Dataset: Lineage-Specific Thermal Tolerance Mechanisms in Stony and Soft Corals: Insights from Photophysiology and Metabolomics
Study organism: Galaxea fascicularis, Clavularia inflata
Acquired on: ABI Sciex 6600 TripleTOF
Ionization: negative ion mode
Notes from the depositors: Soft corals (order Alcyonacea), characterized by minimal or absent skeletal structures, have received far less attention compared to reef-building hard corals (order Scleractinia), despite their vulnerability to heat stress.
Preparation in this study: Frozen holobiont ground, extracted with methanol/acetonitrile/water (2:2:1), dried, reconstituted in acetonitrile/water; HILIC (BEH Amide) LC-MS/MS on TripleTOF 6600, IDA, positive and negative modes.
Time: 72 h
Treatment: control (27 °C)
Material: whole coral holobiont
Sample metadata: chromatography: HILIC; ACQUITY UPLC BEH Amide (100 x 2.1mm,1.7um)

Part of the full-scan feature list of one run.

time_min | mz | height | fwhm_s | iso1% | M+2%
6.18 | 647.972 | 4.6e6 | 5 | - | -
6.18 | 798.903 | 4.5e6 | 6 | 28 | -
6.18 | 757.901 | 4.3e6 | 5 | - | -
6.18 | 688.974 | 4.1e6 | 5 | - | -
6.18 | 810.883 | 4.0e6 | 6 | 26 | -
6.18 | 663.917 | 4.0e6 | 5 | - | -
6.18 | 291.007 | 3.8e6 | 7 | - | -
6.18 | 908.917 | 3.8e6 | 6 | - | -
6.18 | 818.899 | 3.7e6 | 5 | - | -
6.18 | 622.916 | 3.6e6 | 7 | - | -
6.18 | 610.936 | 3.5e6 | 5 | - | -
6.18 | 777.898 | 3.4e6 | 5 | - | -
6.18 | 933.886 | 3.3e6 | 5 | 34 | -
6.18 | 716.900 | 2.9e6 | 6 | - | -
6.18 | 826.915 | 2.7e6 | 6 | - | -
6.18 | 1015.889 | 2.7e6 | 5 | - | -
6.18 | 642.981 | 2.4e6 | 6 | 29 | -
6.18 | 560.978 | 2.3e6 | 7 | 29 | -
6.18 | 1048.962 | 2.3e6 | 5 | - | -
6.18 | 1080.853 | 2.3e6 | 5 | - | -
6.18 | 1039.852 | 2.3e6 | 3 | - | -
6.18 | 904.867 | 2.2e6 | 6 | - | -
6.18 | 789.878 | 2.2e6 | 4 | - | -
6.18 | 396.972 | 2.1e6 | 7 | - | -
6.18 | 916.847 | 2.1e6 | 7 | - | -
6.18 | 857.446 | 1.9e6 | 4 | - | -
6.18 | 693.440 | 1.9e6 | 5 | 82 | -
6.18 | 744.911 | 1.9e6 | 7 | - | -
6.18 | 746.423 | 1.8e6 | 6 | 59 | -
6.18 | 787.423 | 1.8e6 | 5 | 119 | -
6.18 | 1138.895 | 1.8e6 | 5 | - | -
6.18 | 863.865 | 1.8e6 | 6 | - | -
6.18 | 370.011 | 1.7e6 | 6 | - | -
6.18 | 917.942 | 1.7e6 | 4 | - | -
6.18 | 577.950 | 1.7e6 | 5 | - | -
6.18 | 1097.894 | 1.7e6 | 5 | - | -
6.18 | 1063.812 | 1.7e6 | 5 | - | -
6.18 | 1121.854 | 1.6e6 | 3 | - | -
6.18 | 1018.850 | 1.6e6 | 4 | - | -
6.18 | 781.863 | 1.6e6 | 6 | - | -
6.18 | 689.475 | 1.6e6 | 4 | - | -
6.18 | 994.886 | 1.5e6 | 5 | - | -
6.18 | 1044.912 | 1.5e6 | 4 | - | -
6.18 | 648.473 | 1.5e6 | 4 | - | -
6.18 | 695.895 | 1.4e6 | 6 | - | -
6.18 | 801.859 | 1.4e6 | 5 | - | -
6.18 | 724.983 | 1.4e6 | 6 | - | -
6.18 | 936.844 | 1.3e6 | 5 | - | -
6.18 | 778.400 | 1.3e6 | 5 | - | -
6.18 | 311.969 | 1.3e6 | 6 | - | -
6.18 | 922.410 | 1.2e6 | 4 | - | -
6.18 | 94.981 | 1.2e6 | 6 | - | -
6.18 | 860.404 | 1.2e6 | 4 | - | -
6.18 | 811.385 | 1.2e6 | 6 | 89 | -
6.18 | 1100.851 | 1.1e6 | 5 | - | -
6.18 | 981.811 | 1.1e6 | 7 | - | -
6.18 | 875.847 | 1.0e6 | 7 | - | -
6.18 | 913.386 | 1.0e6 | 7 | - | -
6.18 | 167.007 | 9.8e5 | 5 | - | -
6.18 | 1076.888 | 9.7e5 | 5 | - | -
6.18 | 1047.866 | 9.6e5 | 6 | - | -
6.18 | 977.846 | 9.6e5 | 7 | - | -
6.18 | 806.988 | 8.9e5 | 7 | - | -
6.18 | 707.875 | 8.7e5 | 7 | - | -
6.18 | 607.473 | 8.0e5 | 5 | - | -
6.18 | 116.972 | 7.4e5 | 7 | - | -
6.18 | 1124.815 | 7.3e5 | 8 | - | -
6.18 | 1116.794 | 6.9e5 | 5 | - | -
6.18 | 886.467 | 6.5e5 | 4 | - | -
6.18 | 601.911 | 6.3e5 | 5 | - | -
6.19 | 450.980 | 1.4e7 | 7 | 12 | -
6.19 | 844.964 | 1.3e7 | 5 | 19 | 6
6.19 | 778.992 | 1.3e7 | 5 | 22 | -
6.19 | 926.967 | 1.1e7 | 5 | 18 | -
6.19 | 868.925 | 1.0e7 | 5 | 20 | 7
6.19 | 786.922 | 9.8e6 | 6 | 22 | 7
6.19 | 903.006 | 8.2e6 | 5 | 25 | -
6.19 | 950.928 | 8.2e6 | 5 | 23 | -
6.19 | 884.956 | 7.5e6 | 5 | 41 | -
6.19 | 721.957 | 7.2e6 | 5 | 17 | -
6.19 | 704.919 | 7.1e6 | 6 | 20 | -
6.19 | 860.995 | 7.0e6 | 5 | 31 | -
6.19 | 639.955 | 6.8e6 | 5 | 25 | -
6.19 | 1008.969 | 6.7e6 | 5 | 22 | -
6.19 | 733.940 | 6.6e6 | 5 | 19 | -
6.19 | 692.939 | 6.4e6 | 5 | 25 | -
6.19 | 753.937 | 6.2e6 | 5 | - | -
6.19 | 794.938 | 6.1e6 | 4 | - | -
6.19 | 659.953 | 6.0e6 | 5 | - | -
6.19 | 127.997 | 6.0e6 | 6 | - | -
6.19 | 627.976 | 5.9e6 | 5 | - | -
6.19 | 827.922 | 5.8e6 | 5 | 24 | -
6.19 | 974.889 | 5.5e6 | 5 | 22 | -
6.19 | 651.937 | 5.5e6 | 5 | 20 | -
6.19 | 712.935 | 5.5e6 | 5 | - | -
6.19 | 966.959 | 5.4e6 | 5 | 24 | -
6.19 | 709.979 | 5.3e6 | 5 | - | -
6.19 | 1032.930 | 5.3e6 | 5 | 22 | -
6.19 | 815.943 | 4.8e6 | 5 | 24 | -
6.19 | 724.916 | 4.7e6 | 5 | - | -
